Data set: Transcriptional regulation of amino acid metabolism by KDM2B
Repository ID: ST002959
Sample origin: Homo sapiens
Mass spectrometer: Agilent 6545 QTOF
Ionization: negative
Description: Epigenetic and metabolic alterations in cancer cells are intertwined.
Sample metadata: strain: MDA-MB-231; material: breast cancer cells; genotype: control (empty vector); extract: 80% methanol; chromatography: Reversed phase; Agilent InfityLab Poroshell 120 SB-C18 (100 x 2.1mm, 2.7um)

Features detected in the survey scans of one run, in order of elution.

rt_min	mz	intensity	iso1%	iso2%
1.07	917.8381	3.4e5	56	-
1.07	782.3629	2.8e5	74	-
1.07	748.3712	2.5e5	98	-
1.07	857.8396	2.2e5	-	-
1.07	705.8851	2.1e5	-	-
1.07	895.8421	1.7e5	-	-
1.07	733.8627	1.4e5	-	-
1.07	773.8706	1.4e5	-	-
1.07	835.8417	1.3e5	-	-
1.07	767.8569	1.3e5	-	-
1.07	855.8332	1.2e5	-	-
1.07	665.8729	1.1e5	-	-
1.07	862.8489	1.1e5	-	-
1.07	880.8393	1.1e5	-	-
1.08	308.9797	2.3e5	-	-
1.09	128.9582	2.6e5	-	-
1.12	409.7439	3.0e5	-	-
1.12	538.6862	3.0e5	-	-
1.12	148.9487	8.4e4	-	-
1.13	527.6580	2.8e5	-	-
1.13	555.6376	2.4e5	-	-
1.13	535.6456	1.8e5	-	-
1.13	371.7700	1.2e5	-	-
1.13	435.7178	1.1e5	-	-
1.17	507.6637	1.7e5	-	-
1.17	463.6752	1.2e5	-	-
1.17	413.7365	1.0e5	-	-
1.17	124.9632	7.6e4	-	-
1.18	600.5923	3.7e5	-	-
1.18	686.5381	3.7e5	-	-
1.18	168.8564	3.5e5	-	-
1.18	688.5359	3.3e5	-	-
1.18	636.5210	3.2e5	-	-
1.18	684.5422	2.8e5	-	-
1.18	379.7424	2.8e5	-	-
1.18	494.6524	2.7e5	-	-
1.18	542.6316	2.7e5	-	-
1.18	553.6106	2.6e5	-	-
1.18	381.7381	2.4e5	-	-
1.18	609.5712	2.4e5	-	-
1.18	612.5675	2.2e5	-	-
1.18	424.7188	2.0e5	-	-
1.18	670.5251	2.0e5	-	-
1.18	495.6503	1.9e5	-	-
1.18	138.9196	1.8e5	-	-
1.18	727.4871	1.7e5	-	-
1.18	639.5491	1.7e5	-	-
1.18	856.4236	1.6e5	-	-
1.18	750.4720	1.5e5	-	-
1.18	696.4760	1.4e5	-	-
1.18	838.4117	1.3e5	-	-
1.18	548.6389	1.2e5	-	-
1.18	834.4222	1.1e5	-	-
1.18	872.3959	1.0e5	-	-
1.18	593.6039	9.6e4	-	-
1.19	545.6222	3.8e5	-	-
1.19	439.7226	3.7e5	-	-
1.19	804.4529	3.6e5	-	-
1.19	604.5824	3.3e5	-	-
1.19	493.6542	3.3e5	-	-
1.19	634.5245	3.3e5	-	-
1.19	601.5847	3.2e5	-	-
1.19	718.5057	3.2e5	-	-
1.19	674.5095	2.9e5	-	-
1.19	405.7168	2.9e5	-	-
1.19	814.3910	2.7e5	-	-
1.19	808.4007	2.7e5	-	-
1.19	426.7134	2.5e5	-	-
1.19	473.6534	2.5e5	-	-
1.19	802.4544	2.5e5	-	-
1.19	427.7077	2.4e5	-	-
1.19	662.5452	2.3e5	-	-
1.19	492.6548	2.3e5	-	-
1.19	351.7615	2.2e5	-	-
1.19	614.5950	2.1e5	-	-
1.19	694.4798	2.1e5	-	-
1.19	820.4504	2.1e5	-	-
1.19	658.5510	2.1e5	-	-
1.19	778.4574	2.0e5	-	-
1.19	649.5273	2.0e5	-	-
1.19	790.4300	1.9e5	-	-
1.19	716.5091	1.9e5	-	-
1.19	583.5881	1.8e5	-	-
1.19	669.5264	1.8e5	-	-
1.19	554.6080	1.7e5	-	-
1.19	692.4834	1.6e5	-	-
1.19	436.7172	1.6e5	-	-
1.19	531.6130	1.6e5	-	-
1.19	764.4820	1.5e5	-	-
1.19	447.7084	1.5e5	-	-
1.19	540.6375	1.5e5	-	-
1.19	632.5264	1.4e5	-	-
1.19	663.5358	1.4e5	-	-
1.19	550.6135	1.3e5	-	-
1.19	300.7489	1.2e5	-	-
1.19	726.4854	1.0e5	-	-
1.19	732.5084	9.5e4	-	-
1.20	428.7302	3.8e5	-	-
1.20	702.5356	3.7e5	-	-
1.20	551.6117	3.6e5	-	-
